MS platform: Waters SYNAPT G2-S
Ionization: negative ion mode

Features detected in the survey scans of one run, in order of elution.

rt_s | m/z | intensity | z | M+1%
510 | 595.291 | 1.0e3 | 1 | 27
510 | 792.391 | 4.0e2 | - | -
510 | 971.452 | 2.5e2 | - | -
510 | 954.442 | 2.2e2 | 1 | 77
511 | 363.181 | 1.5e3 | - | -
511 | 343.141 | 3.0e2 | - | -
511 | 492.212 | 2.7e2 | - | -
511 | 204.980 | 2.6e2 | - | -
511 | 419.171 | 2.2e2 | - | -
512 | 263.129 | 5.5e2 | - | -
512 | 493.040 | 4.1e2 | - | -
512 | 247.172 | 3.6e2 | - | -
512 | 809.397 | 2.8e2 | - | -
513 | 342.138 | 1.3e3 | 1 | 33
513 | 271.228 | 8.3e2 | - | -
513 | 319.158 | 2.6e2 | - | -
513 | 815.390 | 2.6e2 | - | -
513 | 542.035 | 2.5e2 | - | -
514 | 297.244 | 2.0e3 | - | -
514 | 373.166 | 9.5e2 | 1 | 39
514 | 371.246 | 6.7e2 | - | -
515 | 255.234 | 1.9e3 | - | -
515 | 112.986 | 7.2e2 | - | -
515 | 791.393 | 3.8e2 | - | -
516 | 566.349 | 1.6e3 | - | -
518 | 251.129 | 1.4e3 | 1 | 26
518 | 309.172 | 3.0e2 | - | -
518 | 293.180 | 2.4e2 | - | -
518 | 357.143 | 2.1e2 | - | -
520 | 815.383 | 2.6e2 | 1 | 53
520 | 792.382 | 2.4e2 | - | -
521 | 447.135 | 3.0e2 | - | -
522 | 777.376 | 2.1e2 | - | -
523 | 415.249 | 5.3e2 | - | -
523 | 957.461 | 3.2e2 | - | -
523 | 269.044 | 3.2e2 | - | -
524 | 450.360 | 9.0e2 | - | -
524 | 638.275 | 7.9e2 | - | -
525 | 379.213 | 2.5e2 | - | -
525 | 345.138 | 2.3e2 | - | -
525 | 953.445 | 2.2e2 | - | -
527 | 295.228 | 2.9e3 | 1 | 23
527 | 112.985 | 3.5e2 | - | -
527 | 977.439 | 2.8e2 | - | -
529 | 333.166 | 4.1e2 | - | -
530 | 373.201 | 1.1e3 | - | -
530 | 500.728 | 5.7e2 | - | -
531 | 791.385 | 8.8e2 | - | -
532 | 462.299 | 3.1e3 | - | -
533 | 552.368 | 3.1e3 | - | -
533 | 492.347 | 1.1e3 | - | -
534 | 956.459 | 9.7e2 | - | -
534 | 415.249 | 8.7e2 | - | -
534 | 554.347 | 5.9e2 | - | -
534 | 264.161 | 3.2e2 | - | -
535 | 333.006 | 2.7e2 | - | -
535 | 977.427 | 2.2e2 | - | -
536 | 297.243 | 8.3e2 | - | -
537 | 955.454 | 1.8e3 | - | -
537 | 500.226 | 8.8e2 | - | -
537 | 269.213 | 3.6e2 | - | -
537 | 702.281 | 2.4e2 | - | -
538 | 387.216 | 2.2e2 | - | -
540 | 610.371 | 1.4e3 | - | -
540 | 433.235 | 7.3e2 | - | -
540 | 345.170 | 6.8e2 | 1 | 31
540 | 953.432 | 2.1e2 | - | -
541 | 325.112 | 3.4e2 | - | -
542 | 297.242 | 2.0e3 | 1 | 19
542 | 571.292 | 5.2e2 | - | -
543 | 371.128 | 2.3e2 | - | -
543 | 485.222 | 2.1e2 | - | -
544 | 140.940 | 3.0e2 | - | -
545 | 568.360 | 8.4e2 | - | -
545 | 501.227 | 2.4e2 | - | -
546 | 505.303 | 4.3e2 | - | -
546 | 957.465 | 3.8e2 | - | -
546 | 717.366 | 3.4e2 | - | -
547 | 351.126 | 1.3e3 | - | -
547 | 453.200 | 8.8e2 | - | -
547 | 429.265 | 8.5e2 | - | -
547 | 397.169 | 7.0e2 | - | -
547 | 454.198 | 3.0e2 | - | -
551 | 362.205 | 1.3e3 | - | -
551 | 571.288 | 5.5e2 | - | -
551 | 731.376 | 2.9e2 | - | -
551 | 795.408 | 2.1e2 | - | -
552 | 171.957 | 2.3e2 | - | -
552 | 204.978 | 2.1e2 | - | -
553 | 508.340 | 2.5e3 | - | -
554 | 415.248 | 4.3e3 | 1 | 25
554 | 521.263 | 8.8e2 | - | -
554 | 429.285 | 5.3e2 | - | -
555 | 385.201 | 1.5e3 | - | -
557 | 339.127 | 5.7e2 | - | -
557 | 359.186 | 4.3e2 | - | -
557 | 293.177 | 2.6e2 | - | -
559 | 433.236 | 5.4e2 | 1 | 32
560 | 955.457 | 5.7e2 | - | -
560 | 379.050 | 2.1e2 | - | -
